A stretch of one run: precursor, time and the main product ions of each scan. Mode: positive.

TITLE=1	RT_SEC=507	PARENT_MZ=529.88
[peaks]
[197.81,100]
[282.04,54]
[118.52,47]
[444.73,47]
[300.48,43]
[238.71,42]
[528.31,42]
[359.93,41]
[243.15,39]
[484.78,38]
[527.20,38]
[172.78,37]
[392.75,37]
[529.54,37]
[527.39,36]
[358.23,35]
[388.35,35]
[488.22,35]
END

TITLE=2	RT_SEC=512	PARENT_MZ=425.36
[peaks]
[423.44,100]
[425.28,96]
[156.89,74]
[256.29,69]
[194.95,67]
[157.03,66]
[293.42,66]
[215.04,65]
[423.29,62]
[129.09,60]
[385.25,60]
[376.33,59]
[191.61,57]
[409.28,57]
[210.98,55]
[273.89,55]
[368.94,55]
[409.33,55]
END

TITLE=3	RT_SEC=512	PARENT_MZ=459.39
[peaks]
[360.32,100]
[122.06,63]
[419.66,59]
[457.31,51]
[274.75,44]
[422.30,42]
[296.20,40]
[279.04,39]
[374.27,38]
[203.20,37]
[361.32,36]
[442.26,36]
[457.41,35]
[361.02,34]
[394.28,34]
[325.16,33]
[459.27,33]
[441.34,31]
END

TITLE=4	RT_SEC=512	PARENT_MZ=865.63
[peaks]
[865.63,100]
[861.93,39]
[108.09,36]
[701.40,36]
[292.16,35]
[360.33,33]
[179.95,33]
[240.32,33]
[815.55,33]
[464.20,32]
[532.32,32]
[690.49,31]
[358.85,31]
[442.11,30]
[526.47,30]
[525.65,27]
[862.70,27]
[398.29,26]
END

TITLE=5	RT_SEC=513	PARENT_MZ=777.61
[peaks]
[777.57,100]
[394.26,80]
[441.30,78]
[272.70,70]
[413.26,66]
[395.26,59]
[307.25,58]
[777.37,54]
[249.22,50]
[170.01,49]
[174.00,49]
[305.91,47]
[185.04,46]
[386.55,46]
[395.29,46]
[227.21,45]
[435.36,45]
[138.61,43]
END

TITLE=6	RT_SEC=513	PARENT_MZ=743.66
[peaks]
[406.33,100]
[254.88,21]
[740.97,21]
[123.12,21]
[147.08,19]
[118.07,18]
[343.13,18]
[250.03,17]
[716.89,17]
[568.24,17]
[205.00,16]
[653.53,16]
[407.20,15]
[383.07,15]
[407.33,15]
[425.85,15]
[467.39,14]
[387.17,14]
END

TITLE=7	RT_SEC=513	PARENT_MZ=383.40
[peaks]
[338.34,100]
[339.34,43]
[383.28,12]
[381.30,11]
[219.18,8]
[300.05,8]
[310.18,8]
[341.19,8]
[228.06,8]
[115.31,8]
[143.88,7]
[109.91,7]
[188.69,7]
[259.31,7]
[304.31,7]
[169.15,7]
[233.26,7]
[272.15,7]
END

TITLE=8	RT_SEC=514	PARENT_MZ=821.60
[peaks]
[821.60,100]
[817.52,60]
[385.18,59]
[396.28,57]
[341.86,52]
[687.43,52]
[360.39,50]
[743.87,49]
[777.87,49]
[821.49,47]
[362.34,44]
[818.05,44]
[818.58,44]
[368.32,43]
[319.91,43]
[421.34,43]
[697.19,41]
[179.50,40]
END

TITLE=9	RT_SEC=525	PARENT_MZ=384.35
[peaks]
[338.34,100]
[339.34,28]
[321.32,24]
[271.15,15]
[210.62,14]
[184.17,14]
[104.87,13]
[159.51,13]
[82.22,13]
[209.31,12]
[237.22,12]
[255.25,12]
[382.33,12]
[97.10,11]
[90.80,11]
[110.10,11]
[231.11,11]
[237.47,11]
END

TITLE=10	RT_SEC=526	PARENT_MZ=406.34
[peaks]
[406.33,100]
[360.33,15]
[383.61,11]
[273.03,11]
[339.16,10]
[383.29,10]
[404.27,10]
[168.08,10]
[357.68,9]
[389.38,9]
[292.80,9]
[311.79,9]
[362.34,9]
[312.45,9]
[404.09,9]
[122.56,9]
[161.11,9]
[166.57,8]
END

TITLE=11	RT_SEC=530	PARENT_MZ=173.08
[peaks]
[173.08,100]
[80.19,21]
[146.17,20]
[131.40,18]
[100.95,17]
[78.84,16]
[125.90,15]
[163.92,14]
[101.73,14]
[76.72,13]
[95.06,13]
[98.96,13]
[164.88,13]
[140.66,12]
[173.22,9]
[173.05,7]
[170.02,5]
[173.12,5]
END

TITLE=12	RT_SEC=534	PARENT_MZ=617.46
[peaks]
[617.46,100]
[412.62,8]
[366.14,8]
[615.50,7]
[317.37,7]
[202.77,7]
[79.15,6]
[213.19,6]
[572.58,6]
[483.79,6]
[128.02,6]
[279.20,6]
[556.28,6]
[265.61,6]
[496.45,6]
[617.34,5]
[553.68,5]
[229.91,5]
END

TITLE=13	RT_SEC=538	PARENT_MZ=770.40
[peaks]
[601.48,100]
[602.48,34]
[603.49,23]
[725.72,17]
[753.97,14]
[508.19,14]
[78.69,13]
[416.47,13]
[179.56,13]
[83.88,12]
[623.49,12]
[423.19,12]
[602.40,12]
[603.34,12]
[193.08,11]
[411.34,11]
[387.30,11]
[466.17,11]
END

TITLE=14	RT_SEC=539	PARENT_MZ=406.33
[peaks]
[406.33,100]
[109.19,13]
[406.22,13]
[314.47,12]
[343.18,11]
[327.90,11]
[187.16,11]
[239.04,11]
[261.23,11]
[359.10,11]
[285.13,10]
[404.31,10]
[82.43,10]
[111.87,10]
[121.54,10]
[358.80,10]
[360.32,10]
[166.59,9]
END

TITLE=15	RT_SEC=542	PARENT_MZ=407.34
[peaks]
[407.33,100]
[405.17,52]
[360.32,51]
[405.30,37]
[361.35,36]
[166.88,32]
[282.86,31]
[339.87,31]
[265.82,30]
[168.15,29]
[226.88,29]
[250.76,29]
[391.15,29]
[84.61,29]
[383.77,28]
[389.33,28]
[162.91,27]
[379.04,27]
END

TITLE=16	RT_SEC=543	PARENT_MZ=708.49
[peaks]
[624.46,100]
[623.47,98]
[343.22,91]
[663.44,65]
[625.46,59]
[609.59,56]
[178.88,54]
[255.24,54]
[281.49,52]
[223.10,51]
[224.29,49]
[173.08,46]
[106.05,45]
[112.76,45]
[502.47,44]
[623.40,43]
[705.46,43]
[230.07,43]
END

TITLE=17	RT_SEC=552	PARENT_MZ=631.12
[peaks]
[631.12,100]
[406.33,42]
[628.46,40]
[372.11,34]
[587.32,32]
[631.43,31]
[196.18,31]
[99.57,30]
[629.40,30]
[409.83,29]
[171.11,28]
[375.24,28]
[629.55,28]
[255.95,28]
[460.26,28]
[321.72,27]
[123.94,26]
[321.63,26]
END

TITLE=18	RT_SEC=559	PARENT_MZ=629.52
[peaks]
[629.52,100]
[294.95,41]
[355.08,33]
[546.24,32]
[627.52,32]
[413.27,31]
[201.37,31]
[216.11,31]
[247.24,31]
[346.01,30]
[401.87,30]
[603.39,30]
[439.18,29]
[449.37,29]
[593.44,29]
[470.34,28]
[134.66,28]
[343.98,28]
END

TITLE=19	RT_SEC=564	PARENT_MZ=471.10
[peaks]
[471.33,100]
[469.33,97]
[471.11,92]
[469.38,66]
[432.67,52]
[459.91,52]
[188.54,49]
[215.63,49]
[101.38,48]
[171.90,48]
[469.49,47]
[187.06,46]
[463.33,46]
[102.49,44]
[128.96,44]
[162.91,44]
[225.18,44]
[471.34,43]
END

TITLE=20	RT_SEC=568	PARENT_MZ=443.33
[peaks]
[443.34,100]
[396.36,76]
[173.08,75]
[234.29,74]
[108.32,56]
[343.22,55]
[401.16,55]
[241.00,54]
[443.27,54]
[381.28,53]
[226.19,52]
[191.11,48]
[322.30,48]
[441.06,45]
[440.45,45]
[317.51,44]
[399.24,44]
[441.31,43]
END

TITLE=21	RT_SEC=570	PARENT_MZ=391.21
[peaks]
[389.18,100]
[388.25,81]
[189.77,76]
[208.72,76]
[391.20,75]
[149.31,73]
[339.18,72]
[77.24,69]
[278.06,69]
[300.50,69]
[342.37,69]
[391.28,69]
[76.16,68]
[254.89,67]
[149.02,62]
[380.74,62]
[348.92,61]
[173.96,60]
END

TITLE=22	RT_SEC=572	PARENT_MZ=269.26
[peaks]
[269.26,100]
[269.22,86]
[248.05,47]
[235.14,42]
[112.42,36]
[226.26,35]
[248.82,34]
[191.99,34]
[111.11,33]
[179.86,32]
[139.02,32]
[209.22,32]
[251.20,32]
[139.11,31]
[234.13,30]
[140.65,29]
[160.45,29]
[195.57,29]
END

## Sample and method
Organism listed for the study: Homo sapiens
Mass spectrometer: maXis
Study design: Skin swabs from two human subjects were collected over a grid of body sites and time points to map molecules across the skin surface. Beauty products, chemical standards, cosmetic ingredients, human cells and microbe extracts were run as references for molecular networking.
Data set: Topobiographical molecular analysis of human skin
